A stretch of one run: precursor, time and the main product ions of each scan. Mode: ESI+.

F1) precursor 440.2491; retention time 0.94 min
- 336.091 -- 69
- 297.170 -- 65
- 295.962 -- 96
- 292.049 -- 106
- 245.149 -- 55
- 244.128 -- 999
- 239.075 -- 82
- 231.100 -- 93
- 227.099 -- 106
- 215.144 -- 82
- 213.081 -- 103
- 203.097 -- 82
- 197.119 -- 82
- 196.216 -- 86
- 183.111 -- 130
- 169.139 -- 93
- 157.996 -- 69
- 148.080 -- 58
- 147.076 -- 93
- 110.068 -- 72
- 102.060 -- 76

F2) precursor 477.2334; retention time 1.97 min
- 413.240 -- 155
- 378.125 -- 219
- 358.192 -- 125
- 294.057 -- 74
- 286.164 -- 95
- 253.154 -- 81
- 249.089 -- 235
- 247.105 -- 106
- 231.068 -- 76
- 230.154 -- 254
- 229.155 -- 999
- 228.067 -- 118
- 216.042 -- 118
- 214.050 -- 332
- 183.154 -- 125
- 179.089 -- 88
- 168.065 -- 258
- 166.085 -- 111
- 159.031 -- 78
- 157.097 -- 279
- 154.074 -- 81
- 152.063 -- 95
- 151.058 -- 113
- 139.051 -- 88
- 113.070 -- 111
- 112.076 -- 76
- 101.075 -- 85
- 97.081 -- 92

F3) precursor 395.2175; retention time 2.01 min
- 363.168 -- 246
- 346.156 -- 82
- 345.166 -- 91
- 339.210 -- 107
- 328.144 -- 70
- 314.170 -- 177
- 302.169 -- 104
- 267.127 -- 209
- 266.125 -- 999
- 249.097 -- 265
- 248.113 -- 176
- 238.133 -- 98
- 226.114 -- 84
- 225.131 -- 61
- 223.241 -- 98
- 221.106 -- 140
- 220.128 -- 119
- 219.127 -- 75
- 217.115 -- 434
- 209.092 -- 119
- 202.054 -- 65
- 185.074 -- 61
- 183.146 -- 74
- 178.023 -- 74
- 176.084 -- 75
- 155.090 -- 369
- 110.071 -- 621
- 70.066 -- 170

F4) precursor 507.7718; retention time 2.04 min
- 476.271 -- 129
- 475.221 -- 148
- 474.214 -- 357
- 363.176 -- 370
- 346.150 -- 491
- 345.166 -- 433
- 328.181 -- 190
- 327.162 -- 168
- 322.169 -- 233
- 315.171 -- 139
- 314.171 -- 698
- 296.163 -- 117
- 266.123 -- 340
- 238.123 -- 160
- 237.118 -- 109
- 235.112 -- 173
- 227.101 -- 187
- 223.117 -- 107
- 218.121 -- 314
- 217.118 -- 999
- 209.088 -- 109
- 208.105 -- 180
- 195.110 -- 129
- 191.079 -- 243
- 167.114 -- 129
- 155.093 -- 250
- 110.071 -- 267
- 101.073 -- 107

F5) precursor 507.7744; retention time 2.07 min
- 491.232 -- 106
- 476.259 -- 118
- 475.205 -- 100
- 474.209 -- 325
- 473.230 -- 153
- 363.178 -- 359
- 346.156 -- 214
- 345.167 -- 185
- 337.192 -- 93
- 327.156 -- 92
- 315.171 -- 138
- 314.173 -- 734
- 300.143 -- 105
- 266.126 -- 531
- 263.129 -- 73
- 248.115 -- 79
- 246.118 -- 126
- 237.116 -- 87
- 218.119 -- 155
- 217.117 -- 999
- 209.094 -- 120
- 208.107 -- 172
- 191.081 -- 196
- 181.098 -- 169
- 155.094 -- 140
- 110.072 -- 260
- 101.073 -- 75
- 70.067 -- 73

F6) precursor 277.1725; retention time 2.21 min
- 270.134 -- 117
- 264.205 -- 313
- 245.032 -- 145
- 244.129 -- 313
- 228.096 -- 107
- 212.144 -- 120
- 211.146 -- 617
- 198.128 -- 107
- 197.123 -- 136
- 183.149 -- 743
- 172.095 -- 101
- 170.142 -- 139
- 169.132 -- 999
- 167.155 -- 117
- 167.064 -- 114
- 156.143 -- 101
- 153.136 -- 174
- 147.075 -- 212
- 146.060 -- 104
- 142.112 -- 104
- 137.070 -- 101
- 130.052 -- 228
- 99.063 -- 174
- 98.061 -- 215
- 87.102 -- 117
- 86.095 -- 168
- 84.044 -- 408
- 70.064 -- 566

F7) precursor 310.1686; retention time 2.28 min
- 301.173 -- 116
- 300.170 -- 155
- 245.160 -- 174
- 244.166 -- 999
- 241.100 -- 35
- 227.138 -- 104
- 226.156 -- 211
- 218.130 -- 116
- 217.133 -- 793
- 210.126 -- 34
- 209.127 -- 163
- 201.109 -- 36
- 187.066 -- 36
- 181.096 -- 36
- 153.102 -- 36
- 148.110 -- 92
- 147.112 -- 620
- 130.089 -- 184
- 129.103 -- 230
- 121.088 -- 62
- 120.080 -- 203
- 112.023 -- 37
- 104.052 -- 261
- 103.046 -- 38
- 98.059 -- 75
- 84.083 -- 199
- 71.070 -- 34
- 70.066 -- 303

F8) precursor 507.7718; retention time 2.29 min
- 491.236 -- 176
- 474.214 -- 260
- 473.220 -- 159
- 448.277 -- 135
- 391.234 -- 125
- 364.176 -- 178
- 363.175 -- 184
- 347.155 -- 131
- 346.157 -- 375
- 345.167 -- 313
- 337.192 -- 218
- 328.182 -- 241
- 315.179 -- 159
- 314.168 -- 491
- 296.163 -- 133
- 266.122 -- 656
- 249.094 -- 178
- 244.161 -- 292
- 237.120 -- 356
- 235.121 -- 197
- 229.154 -- 184
- 218.111 -- 119
- 217.118 -- 999
- 215.137 -- 112
- 209.094 -- 203
- 191.078 -- 218
- 155.092 -- 203
- 110.073 -- 210

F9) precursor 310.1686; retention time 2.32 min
- 300.168 -- 239
- 269.150 -- 60
- 245.161 -- 301
- 244.165 -- 999
- 228.270 -- 90
- 227.135 -- 136
- 226.160 -- 269
- 219.118 -- 58
- 218.138 -- 92
- 217.133 -- 842
- 209.126 -- 114
- 199.138 -- 67
- 181.099 -- 142
- 149.072 -- 58
- 147.115 -- 530
- 135.088 -- 62
- 131.088 -- 65
- 130.089 -- 291
- 129.104 -- 190
- 121.084 -- 131
- 120.081 -- 530
- 119.065 -- 62
- 115.086 -- 82
- 110.061 -- 77
- 104.056 -- 170
- 87.025 -- 62
- 84.083 -- 364
- 70.064 -- 330

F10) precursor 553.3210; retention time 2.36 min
- 440.246 -- 105
- 423.227 -- 99
- 344.197 -- 63
- 343.196 -- 102
- 329.186 -- 69
- 326.193 -- 74
- 325.186 -- 131
- 310.142 -- 60
- 309.147 -- 141
- 307.176 -- 80
- 297.189 -- 57
- 264.133 -- 59
- 245.111 -- 125
- 244.130 -- 90
- 239.128 -- 65
- 231.113 -- 137
- 230.116 -- 999
- 229.155 -- 939
- 217.075 -- 59
- 213.086 -- 265
- 212.108 -- 60
- 211.140 -- 120
- 197.124 -- 86
- 184.105 -- 93
- 183.151 -- 143
- 167.073 -- 72
- 147.082 -- 77
- 102.054 -- 60

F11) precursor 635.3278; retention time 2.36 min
- 633.293 -- 60
- 472.212 -- 83
- 419.225 -- 161
- 342.188 -- 134
- 341.181 -- 229
- 317.143 -- 76
- 315.178 -- 198
- 314.170 -- 999
- 312.168 -- 93
- 296.156 -- 62
- 294.173 -- 56
- 278.070 -- 76
- 244.132 -- 177
- 231.100 -- 99
- 229.152 -- 118
- 227.077 -- 64
- 220.128 -- 54
- 219.117 -- 56
- 217.117 -- 431
- 216.118 -- 56
- 215.135 -- 97
- 209.090 -- 64
- 208.097 -- 68
- 207.133 -- 70
- 206.088 -- 60
- 169.098 -- 62
- 155.085 -- 118
- 147.075 -- 60

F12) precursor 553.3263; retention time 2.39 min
- 454.267 -- 42
- 441.259 -- 46
- 440.249 -- 142
- 422.235 -- 58
- 343.197 -- 65
- 341.191 -- 39
- 326.189 -- 63
- 325.186 -- 107
- 310.144 -- 69
- 309.147 -- 168
- 307.181 -- 63
- 267.139 -- 138
- 245.104 -- 49
- 244.123 -- 92
- 230.122 -- 126
- 229.154 -- 999
- 215.135 -- 52
- 212.102 -- 374
- 211.146 -- 109
- 208.115 -- 55
- 195.075 -- 59
- 184.105 -- 60
- 183.155 -- 42
- 167.080 -- 113
- 155.149 -- 41
- 140.067 -- 40
- 125.070 -- 56
- 70.063 -- 55

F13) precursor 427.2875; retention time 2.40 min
- 398.245 -- 51
- 392.226 -- 49
- 361.687 -- 48
- 358.096 -- 55
- 313.194 -- 46
- 312.194 -- 81
- 310.213 -- 151
- 296.160 -- 46
- 282.218 -- 54
- 229.156 -- 62
- 217.153 -- 52
- 215.137 -- 565
- 212.144 -- 71
- 211.144 -- 999
- 198.123 -- 226
- 197.125 -- 277
- 195.075 -- 48
- 185.166 -- 71
- 183.149 -- 432
- 177.132 -- 55
- 169.135 -- 561
- 168.088 -- 59
- 126.058 -- 58
- 116.065 -- 86
- 100.074 -- 57
- 98.062 -- 58
- 86.099 -- 96
- 70.068 -- 135

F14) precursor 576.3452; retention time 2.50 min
- 489.687 -- 73
- 463.229 -- 71
- 462.242 -- 83
- 440.278 -- 81
- 434.874 -- 98
- 328.216 -- 78
- 327.204 -- 101
- 326.206 -- 504
- 261.121 -- 81
- 252.151 -- 134
- 251.148 -- 999
- 235.101 -- 73
- 229.151 -- 225
- 226.076 -- 86
- 224.157 -- 78
- 223.153 -- 724
- 213.090 -- 71
- 211.145 -- 457
- 206.198 -- 73
- 205.084 -- 73
- 191.081 -- 73
- 183.151 -- 194
- 178.135 -- 131
- 164.112 -- 76
- 147.079 -- 86
- 139.081 -- 81
- 110.071 -- 212
- 86.100 -- 88

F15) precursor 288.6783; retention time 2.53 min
- 287.093 -- 50
- 286.187 -- 56
- 252.151 -- 80
- 251.145 -- 208
- 247.186 -- 48
- 234.129 -- 128
- 233.121 -- 54
- 229.108 -- 72
- 225.160 -- 54
- 224.156 -- 138
- 223.157 -- 999
- 206.125 -- 84
- 205.147 -- 54
- 203.079 -- 58
- 188.105 -- 58
- 179.134 -- 68
- 178.134 -- 618
- 155.109 -- 50
- 123.056 -- 54
- 120.086 -- 70
- 116.073 -- 374
- 111.076 -- 54
- 110.070 -- 937
- 108.058 -- 60
- 107.066 -- 74
- 98.069 -- 50
- 93.042 -- 70
- 70.073 -- 74

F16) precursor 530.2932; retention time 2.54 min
- 502.292 -- 64
- 423.228 -- 76
- 400.105 -- 57
- 397.170 -- 60
- 387.155 -- 53
- 384.238 -- 70
- 383.232 -- 154
- 381.257 -- 55
- 371.214 -- 68
- 351.205 -- 55
- 332.142 -- 76
- 305.157 -- 53
- 303.090 -- 53
- 286.169 -- 127
- 285.106 -- 55
- 284.104 -- 57
- 274.158 -- 57
- 270.140 -- 59
- 262.117 -- 59
- 240.161 -- 57
- 230.156 -- 115
- 229.156 -- 999
- 221.066 -- 55
- 155.083 -- 371
- 130.067 -- 80
- 127.085 -- 92
- 126.094 -- 57
- 120.083 -- 51

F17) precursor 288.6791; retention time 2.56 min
- 270.176 -- 31
- 252.146 -- 59
- 251.145 -- 160
- 234.129 -- 45
- 225.159 -- 41
- 224.155 -- 93
- 223.156 -- 724
- 206.131 -- 80
- 179.135 -- 35
- 178.132 -- 648
- 175.084 -- 39
- 167.069 -- 32
- 166.104 -- 28
- 155.085 -- 30
- 154.158 -- 47
- 149.111 -- 38
- 138.060 -- 38
- 130.068 -- 36
- 116.070 -- 261
- 111.067 -- 39
- 110.071 -- 999
- 107.062 -- 29
- 95.059 -- 27
- 93.044 -- 83
- 86.097 -- 53
- 84.083 -- 27
- 83.058 -- 83
- 70.067 -- 129

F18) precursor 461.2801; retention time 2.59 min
- 448.794 -- 46
- 429.189 -- 35
- 397.177 -- 35
- 364.222 -- 154
- 361.195 -- 115
- 360.189 -- 614
- 348.188 -- 55
- 346.206 -- 56
- 318.214 -- 45
- 265.143 -- 49
- 264.140 -- 103
- 263.139 -- 999
- 251.136 -- 38
- 229.123 -- 45
- 224.166 -- 45
- 223.160 -- 45
- 213.126 -- 75
- 201.122 -- 38
- 197.129 -- 189
- 195.110 -- 63
- 169.131 -- 396
- 154.078 -- 42
- 144.071 -- 40
- 141.065 -- 42
- 139.028 -- 52
- 98.063 -- 48
- 72.084 -- 34
- 70.064 -- 60

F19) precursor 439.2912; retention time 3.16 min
- 377.730 -- 52
- 347.428 -- 30
- 339.706 -- 35
- 327.064 -- 137
- 326.072 -- 143
- 325.066 -- 999
- 288.196 -- 29
- 286.179 -- 27
- 276.155 -- 30
- 274.150 -- 27
- 261.168 -- 60
- 260.165 -- 350
- 258.148 -- 30
- 247.048 -- 122
- 246.062 -- 27
- 244.161 -- 60
- 232.132 -- 47
- 228.140 -- 29
- 226.073 -- 35
- 225.067 -- 191
- 224.041 -- 39
- 216.131 -- 40
- 197.071 -- 67
- 118.093 -- 41
- 114.093 -- 29
- 100.075 -- 26
- 97.027 -- 35
- 88.023 -- 43

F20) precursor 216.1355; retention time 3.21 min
- 216.135 -- 999
- 185.092 -- 60
- 184.078 -- 75
- 179.062 -- 55
- 174.107 -- 80
- 173.083 -- 62
- 172.069 -- 82
- 160.070 -- 70
- 159.065 -- 652
- 146.060 -- 65
- 144.040 -- 87
- 140.052 -- 72

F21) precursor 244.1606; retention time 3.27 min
- 242.155 -- 160
- 213.077 -- 75
- 212.101 -- 166
- 198.086 -- 203
- 186.099 -- 182
- 184.078 -- 444
- 183.068 -- 150
- 175.062 -- 294
- 173.074 -- 171
- 172.069 -- 224
- 162.060 -- 150
- 159.069 -- 999

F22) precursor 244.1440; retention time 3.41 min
- 242.158 -- 251
- 239.085 -- 215
- 227.096 -- 107
- 216.094 -- 175
- 212.112 -- 199
- 210.088 -- 151
- 198.087 -- 151
- 197.088 -- 115
- 188.070 -- 143
- 187.101 -- 107
- 184.078 -- 330
- 183.065 -- 191
- 179.071 -- 131
- 177.064 -- 100
- 176.073 -- 259
- 175.069 -- 115
- 173.065 -- 123
- 172.075 -- 768
- 164.062 -- 107
- 162.056 -- 215
- 161.063 -- 119
- 160.071 -- 291
- 159.069 -- 999
- 158.059 -- 235
- 147.063 -- 119
- 146.060 -- 119
- 144.045 -- 183
- 130.068 -- 107

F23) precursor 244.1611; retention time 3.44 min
- 242.152 -- 83
- 215.088 -- 102
- 212.110 -- 107
- 198.080 -- 71
- 189.077 -- 47
- 186.069 -- 57
- 185.153 -- 45
- 185.087 -- 137
- 184.074 -- 324
- 183.068 -- 192
- 175.059 -- 163
- 174.075 -- 78
- 173.085 -- 107
- 172.076 -- 372
- 170.061 -- 54
- 160.072 -- 303
- 159.068 -- 999
- 158.062 -- 263
- 157.084 -- 50
- 156.079 -- 83
- 146.068 -- 69
- 145.053 -- 73

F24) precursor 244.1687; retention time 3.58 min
- 244.169 -- 999
- 242.154 -- 253
- 214.094 -- 55
- 187.100 -- 41
- 186.075 -- 37
- 185.083 -- 35
- 184.072 -- 241
- 175.063 -- 31
- 174.053 -- 49
- 173.077 -- 57
- 172.074 -- 248
- 161.071 -- 43
- 160.072 -- 118
- 159.068 -- 623
- 158.056 -- 38
- 157.100 -- 46
- 147.066 -- 58
- 146.067 -- 31
- 145.044 -- 32

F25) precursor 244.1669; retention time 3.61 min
- 244.169 -- 999
- 242.162 -- 41
- 198.096 -- 27
- 186.084 -- 57
- 185.083 -- 88
- 184.070 -- 189
- 176.069 -- 28
- 175.061 -- 57
- 174.054 -- 22
- 173.089 -- 51
- 172.076 -- 148
- 168.074 -- 25
- 162.052 -- 22
- 160.073 -- 117
- 159.067 -- 345
- 146.072 -- 49
- 131.073 -- 28
- 90.059 -- 20

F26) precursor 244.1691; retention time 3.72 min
- 244.169 -- 999
- 242.151 -- 105
- 213.091 -- 23
- 202.095 -- 16
- 199.848 -- 20
- 199.092 -- 17
- 198.086 -- 14
- 186.086 -- 17
- 185.083 -- 13
- 184.074 -- 122
- 175.063 -- 16
- 174.048 -- 23
- 173.079 -- 40
- 172.075 -- 222
- 161.071 -- 20
- 160.077 -- 93
- 159.066 -- 348
- 158.057 -- 57
- 154.070 -- 21
- 146.035 -- 23
- 145.054 -- 17
- 144.040 -- 14
- 130.044 -- 9

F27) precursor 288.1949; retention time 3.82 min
- 288.195 -- 999
- 286.179 -- 478
- 271.189 -- 83
- 270.193 -- 179
- 268.174 -- 85
- 241.129 -- 55
- 226.116 -- 76
- 202.080 -- 168
- 199.105 -- 78
- 198.091 -- 223
- 188.074 -- 51
- 186.086 -- 179
- 185.082 -- 64
- 184.075 -- 184
- 183.081 -- 73
- 176.066 -- 71
- 175.063 -- 188
- 174.082 -- 78
- 172.074 -- 156
- 170.093 -- 73
- 162.051 -- 69
- 159.066 -- 581
- 158.060 -- 204
- 156.078 -- 73
- 147.062 -- 57
- 145.052 -- 87
- 119.093 -- 76
- 116.072 -- 94

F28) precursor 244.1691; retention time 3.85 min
- 244.168 -- 999
- 242.152 -- 239
- 198.087 -- 20
- 187.064 -- 10
- 186.085 -- 65
- 185.080 -- 164
- 184.075 -- 365
- 176.064 -- 11
- 175.064 -- 29
- 174.087 -- 15
- 173.083 -- 52
- 172.074 -- 180
- 169.085 -- 18
- 168.084 -- 32
- 161.082 -- 13
- 160.070 -- 153
- 159.067 -- 486
- 158.059 -- 31
- 156.079 -- 10
- 147.072 -- 21
- 146.058 -- 34
- 145.052 -- 20
- 143.071 -- 16
- 130.064 -- 14

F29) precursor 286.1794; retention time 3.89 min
- 286.179 -- 999
- 284.201 -- 203
- 266.146 -- 129
- 240.131 -- 147
- 228.134 -- 193
- 226.124 -- 152
- 212.125 -- 129
- 201.074 -- 129
- 200.110 -- 189
- 198.089 -- 612
- 196.073 -- 152
- 188.066 -- 166
- 187.057 -- 184
- 186.076 -- 216
- 185.083 -- 244
- 184.073 -- 405
- 183.070 -- 244
- 176.067 -- 216
- 175.065 -- 516
- 174.054 -- 216
- 172.075 -- 557
- 162.055 -- 249
- 161.080 -- 175
- 159.070 -- 999
- 158.057 -- 437
- 147.070 -- 138
- 146.066 -- 276
- 132.046 -- 258

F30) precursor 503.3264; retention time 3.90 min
- 449.997 -- 62
- 409.177 -- 70
- 384.087 -- 46
- 378.188 -- 68
- 262.953 -- 44
- 261.177 -- 54
- 260.166 -- 368
- 258.172 -- 86
- 246.184 -- 46
- 245.175 -- 194
- 244.169 -- 999
- 159.055 -- 44

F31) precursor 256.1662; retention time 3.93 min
- 240.032 -- 90
- 219.173 -- 152
- 216.108 -- 139
- 214.113 -- 354
- 202.090 -- 134
- 200.071 -- 112
- 189.067 -- 85
- 188.070 -- 443
- 187.043 -- 103
- 186.060 -- 999
- 185.083 -- 85
- 184.070 -- 116
- 176.072 -- 130
- 175.061 -- 233
- 174.048 -- 260
- 173.099 -- 116
- 172.075 -- 336
- 162.051 -- 443
- 159.068 -- 842
- 158.055 -- 184
- 146.064 -- 309
- 144.040 -- 125
- 139.058 -- 148

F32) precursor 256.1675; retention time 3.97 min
- 242.150 -- 161
- 232.161 -- 64
- 202.099 -- 101
- 200.083 -- 110
- 188.067 -- 373
- 186.052 -- 884
- 185.079 -- 359
- 184.075 -- 460
- 175.062 -- 999
- 174.065 -- 138
- 173.082 -- 267
- 172.077 -- 120
- 160.070 -- 124
- 159.067 -- 792
- 158.056 -- 143
- 148.069 -- 110
- 147.070 -- 115
- 146.062 -- 387
- 144.983 -- 129
- 130.061 -- 129

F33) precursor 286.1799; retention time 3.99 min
- 286.181 -- 999
- 284.191 -- 71
- 264.247 -- 69
- 258.107 -- 60
- 240.135 -- 52
- 226.122 -- 68
- 212.107 -- 58
- 202.089 -- 48
- 200.064 -- 83
- 199.094 -- 82
- 198.090 -- 615
- 197.080 -- 69
- 188.068 -- 233
- 187.066 -- 83
- 184.073 -- 277
- 183.063 -- 174
- 176.071 -- 81
- 175.062 -- 341
- 174.053 -- 118
- 173.081 -- 102
- 172.073 -- 267
- 168.074 -- 55
- 162.055 -- 97
- 160.073 -- 55
- 159.067 -- 553
- 158.061 -- 74
- 155.069 -- 47
- 144.043 -- 122

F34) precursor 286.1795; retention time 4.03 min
- 286.181 -- 999
- 284.201 -- 73
- 268.170 -- 49
- 240.134 -- 55
- 214.122 -- 49
- 212.106 -- 127
- 202.084 -- 93
- 200.061 -- 47
- 199.095 -- 202
- 198.092 -- 456
- 197.083 -- 75
- 196.079 -- 50
- 188.067 -- 137
- 186.081 -- 127
- 185.075 -- 162
- 184.075 -- 313
- 183.065 -- 153
- 176.071 -- 85
- 175.062 -- 341
- 174.056 -- 93
- 173.085 -- 67
- 172.074 -- 235
- 170.062 -- 72
- 162.054 -- 76
- 160.072 -- 82
- 159.068 -- 547
- 158.058 -- 200
- 129.067 -- 65

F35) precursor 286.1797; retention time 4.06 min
- 286.180 -- 999
- 284.197 -- 63
- 241.145 -- 62
- 226.120 -- 108
- 215.138 -- 59
- 212.105 -- 74
- 200.076 -- 90
- 199.096 -- 125
- 198.092 -- 482
- 188.070 -- 70
- 186.079 -- 189
- 185.078 -- 123
- 184.074 -- 349
- 183.063 -- 132
- 175.063 -- 221
- 174.052 -- 141
- 173.085 -- 115
- 172.075 -- 215
- 168.079 -- 114
- 162.054 -- 157
- 160.068 -- 61
- 159.065 -- 707
- 158.060 -- 194
- 156.078 -- 64
- 147.065 -- 57
- 146.056 -- 144
- 130.062 -- 104
- 106.046 -- 55

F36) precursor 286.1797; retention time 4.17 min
- 286.180 -- 999
- 284.196 -- 93
- 268.160 -- 49
- 240.136 -- 80
- 212.107 -- 133
- 202.080 -- 48
- 200.078 -- 93
- 199.098 -- 100
- 198.092 -- 318
- 196.076 -- 41
- 188.071 -- 93
- 186.082 -- 139
- 185.084 -- 117
- 184.073 -- 372
- 183.068 -- 208
- 176.066 -- 68
- 175.060 -- 185
- 174.055 -- 89
- 172.075 -- 257
- 171.066 -- 89
- 170.060 -- 43
- 162.052 -- 188
- 160.071 -- 179
- 159.067 -- 511
- 158.059 -- 125
- 156.077 -- 54
- 146.056 -- 52
- 132.045 -- 46

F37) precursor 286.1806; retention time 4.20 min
- 286.180 -- 999
- 284.201 -- 71
- 268.171 -- 45
- 240.135 -- 72
- 212.108 -- 61
- 202.083 -- 53
- 200.074 -- 46
- 199.096 -- 111
- 198.090 -- 315
- 197.079 -- 36
- 188.070 -- 54
- 186.084 -- 110
- 185.082 -- 88
- 184.074 -- 333
- 183.066 -- 134
- 175.060 -- 188
- 174.058 -- 103
- 173.080 -- 40
- 172.074 -- 139
- 168.078 -- 38
- 162.055 -- 249
- 160.073 -- 69
- 159.067 -- 584
- 158.058 -- 160
- 156.079 -- 38
- 146.059 -- 79
- 145.052 -- 40
- 144.041 -- 60

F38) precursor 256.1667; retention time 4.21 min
- 256.168 -- 124
- 254.158 -- 103
- 253.082 -- 116
- 228.105 -- 120
- 216.117 -- 140
- 212.134 -- 91
- 202.071 -- 140
- 201.076 -- 120
- 200.071 -- 256
- 188.069 -- 169
- 187.060 -- 182
- 186.055 -- 999
- 185.011 -- 58
- 184.075 -- 145
- 183.059 -- 91
- 176.072 -- 206
- 175.061 -- 483
- 174.050 -- 223
- 173.085 -- 165
- 172.069 -- 268
- 170.060 -- 87
- 162.051 -- 91
- 160.078 -- 111
- 159.063 -- 173
- 147.065 -- 95
- 146.056 -- 210
- 130.068 -- 95
- 128.069 -- 103

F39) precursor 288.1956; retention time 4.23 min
- 288.195 -- 999
- 286.179 -- 399
- 270.182 -- 24
- 240.133 -- 28
- 226.120 -- 30
- 212.106 -- 26
- 202.086 -- 27
- 200.107 -- 34
- 199.094 -- 49
- 198.091 -- 200
- 188.070 -- 53
- 186.087 -- 134
- 185.077 -- 81
- 184.075 -- 234
- 183.066 -- 73
- 176.069 -- 50
- 175.062 -- 162
- 174.050 -- 44
- 173.082 -- 34
- 172.074 -- 176
- 171.067 -- 26
- 162.054 -- 103
- 160.070 -- 116
- 159.066 -- 421
- 158.060 -- 120
- 146.057 -- 49
- 144.044 -- 31
- 116.046 -- 23

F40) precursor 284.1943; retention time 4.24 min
- 268.168 -- 201
- 244.167 -- 77
- 240.137 -- 230
- 226.121 -- 265
- 212.112 -- 130
- 210.089 -- 78
- 202.085 -- 134
- 199.097 -- 231
- 198.089 -- 999
- 196.076 -- 149
- 188.066 -- 192
- 186.056 -- 447
- 185.082 -- 356
- 184.075 -- 748
- 183.067 -- 201
- 177.038 -- 78
- 175.062 -- 223
- 174.052 -- 238
- 172.073 -- 414
- 170.060 -- 86
- 168.084 -- 101
- 162.052 -- 266
- 160.074 -- 162
- 159.066 -- 645
- 158.059 -- 243
- 156.080 -- 120
- 155.069 -- 85
- 146.056 -- 136

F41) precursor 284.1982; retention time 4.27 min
- 284.202 -- 175
- 268.170 -- 175
- 240.134 -- 135
- 226.120 -- 101
- 212.109 -- 218
- 202.086 -- 105
- 200.072 -- 81
- 199.098 -- 103
- 198.091 -- 999
- 196.074 -- 113
- 188.071 -- 154
- 186.055 -- 476
- 185.081 -- 165
- 184.075 -- 722
- 183.066 -- 345
- 176.070 -- 165
- 175.061 -- 174
- 174.052 -- 141
- 173.077 -- 73
- 172.074 -- 288
- 170.062 -- 95
- 162.054 -- 148
- 160.076 -- 120
- 159.068 -- 512
- 158.059 -- 307
- 156.076 -- 134
- 146.060 -- 104
- 130.068 -- 72

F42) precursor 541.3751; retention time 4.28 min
- 508.251 -- 31
- 447.782 -- 33
- 294.834 -- 22
- 286.179 -- 103
- 273.203 -- 61
- 272.199 -- 682
- 271.187 -- 193
- 270.186 -- 999
- 198.122 -- 24
- 185.085 -- 24
- 159.071 -- 44

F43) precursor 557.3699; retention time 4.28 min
- 332.339 -- 55
- 300.133 -- 38
- 299.217 -- 33
- 298.220 -- 29
- 295.195 -- 53
- 290.203 -- 91
- 289.195 -- 79
- 288.198 -- 377
- 287.182 -- 153
- 286.182 -- 565
- 284.198 -- 58
- 274.172 -- 60
- 273.214 -- 111
- 272.200 -- 999
- 271.192 -- 314
- 270.183 -- 758
- 258.199 -- 45
- 245.095 -- 55
- 244.168 -- 33
- 222.774 -- 87
- 214.107 -- 55
- 188.078 -- 33
- 184.078 -- 36
- 159.069 -- 50
- 158.068 -- 51

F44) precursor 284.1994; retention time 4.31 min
- 284.199 -- 301
- 240.136 -- 80
- 226.121 -- 58
- 212.108 -- 154
- 210.097 -- 59
- 202.087 -- 56
- 200.078 -- 59
- 199.096 -- 133
- 198.091 -- 999
- 196.068 -- 63
- 192.068 -- 52
- 188.072 -- 171
- 186.063 -- 242
- 185.086 -- 111
- 184.074 -- 626
- 183.065 -- 228
- 176.065 -- 131
- 175.063 -- 204
- 174.056 -- 209
- 172.074 -- 291
- 171.065 -- 73
- 162.054 -- 216
- 160.074 -- 211
- 159.067 -- 684
- 158.058 -- 163
- 156.079 -- 110
- 145.052 -- 50
- 130.063 -- 82

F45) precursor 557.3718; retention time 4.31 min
- 517.084 -- 43
- 508.869 -- 32
- 458.815 -- 46
- 393.273 -- 39
- 374.861 -- 28
- 328.111 -- 27
- 302.113 -- 26
- 300.199 -- 32
- 298.214 -- 53
- 289.198 -- 158
- 288.198 -- 523
- 287.182 -- 72
- 286.181 -- 525
- 285.205 -- 32
- 284.201 -- 77
- 274.172 -- 29
- 273.206 -- 95
- 272.202 -- 496
- 271.183 -- 261
- 270.183 -- 999
- 270.036 -- 34
- 269.244 -- 32
- 268.188 -- 27
- 226.117 -- 47
- 199.101 -- 30
- 186.151 -- 41
- 135.006 -- 27
- 113.858 -- 53

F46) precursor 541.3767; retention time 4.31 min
- 366.112 -- 35
- 286.174 -- 36
- 273.205 -- 102
- 272.200 -- 764
- 271.188 -- 183
- 270.183 -- 999

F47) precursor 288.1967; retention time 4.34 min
- 288.196 -- 999
- 286.180 -- 429
- 270.181 -- 18
- 268.165 -- 21
- 240.137 -- 37
- 226.121 -- 55
- 212.106 -- 81
- 200.100 -- 17
- 199.095 -- 57
- 198.091 -- 245
- 188.071 -- 46
- 186.083 -- 119
- 185.079 -- 81
- 184.074 -- 237
- 183.067 -- 109
- 176.067 -- 39
- 175.060 -- 123
- 174.052 -- 46
- 173.080 -- 39
- 172.075 -- 164
- 171.067 -- 21
- 162.054 -- 161
- 160.072 -- 72
- 159.068 -- 362
- 158.059 -- 109
- 156.079 -- 32
- 146.059 -- 36
- 130.065 -- 19

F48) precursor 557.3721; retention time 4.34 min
- 437.481 -- 34
- 357.166 -- 23
- 292.169 -- 22
- 289.198 -- 63
- 288.194 -- 262
- 287.183 -- 221
- 286.180 -- 999
- 285.205 -- 24
- 284.186 -- 51
- 273.195 -- 75
- 272.199 -- 688
- 271.187 -- 144
- 270.182 -- 999
- 254.128 -- 28
- 226.126 -- 27
- 199.092 -- 23
- 198.090 -- 26
- 186.060 -- 23
- 185.074 -- 24
- 184.073 -- 26
- 176.081 -- 30
- 175.059 -- 32
- 173.090 -- 24
- 162.060 -- 31
- 159.071 -- 29
- 158.054 -- 46
- 146.059 -- 24
- 145.083 -- 24

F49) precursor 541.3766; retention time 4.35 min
- 368.434 -- 27
- 318.244 -- 32
- 305.190 -- 23
- 286.178 -- 44
- 273.205 -- 108
- 272.200 -- 568
- 271.186 -- 260
- 270.185 -- 999
- 198.068 -- 25
- 185.083 -- 21
- 172.075 -- 52
- 158.060 -- 25

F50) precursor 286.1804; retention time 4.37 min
- 286.181 -- 999
- 284.196 -- 52
- 270.184 -- 50
- 240.138 -- 81
- 226.124 -- 71
- 212.106 -- 167
- 202.085 -- 47
- 200.103 -- 68
- 199.097 -- 89
- 198.091 -- 414
- 188.068 -- 87
- 186.084 -- 316
- 185.081 -- 121
- 184.074 -- 389
- 183.066 -- 139
- 176.068 -- 113
- 175.063 -- 212
- 174.056 -- 85
- 173.082 -- 48
- 172.075 -- 358
- 162.054 -- 330
- 160.074 -- 95
- 159.067 -- 769
- 158.058 -- 164
- 146.060 -- 97
- 145.052 -- 52
- 144.045 -- 52
- 130.065 -- 54

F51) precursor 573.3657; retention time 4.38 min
- 438.216 -- 50
- 437.201 -- 177
- 322.913 -- 57
- 300.200 -- 67
- 299.218 -- 93
- 298.219 -- 29
- 290.219 -- 74
- 289.193 -- 135
- 288.196 -- 999
- 287.177 -- 141
- 286.183 -- 858
- 285.205 -- 78
- 284.202 -- 50
- 272.204 -- 168
- 271.193 -- 48
- 199.093 -- 57
- 198.114 -- 48
- 173.074 -- 61

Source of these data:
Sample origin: Pseudomonas aeruginosa
Acquired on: microTOF LC
Strain: PA14
Genotype: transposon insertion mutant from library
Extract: ethyl acetate/methanol
Study: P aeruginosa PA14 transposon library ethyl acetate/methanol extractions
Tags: proteomics
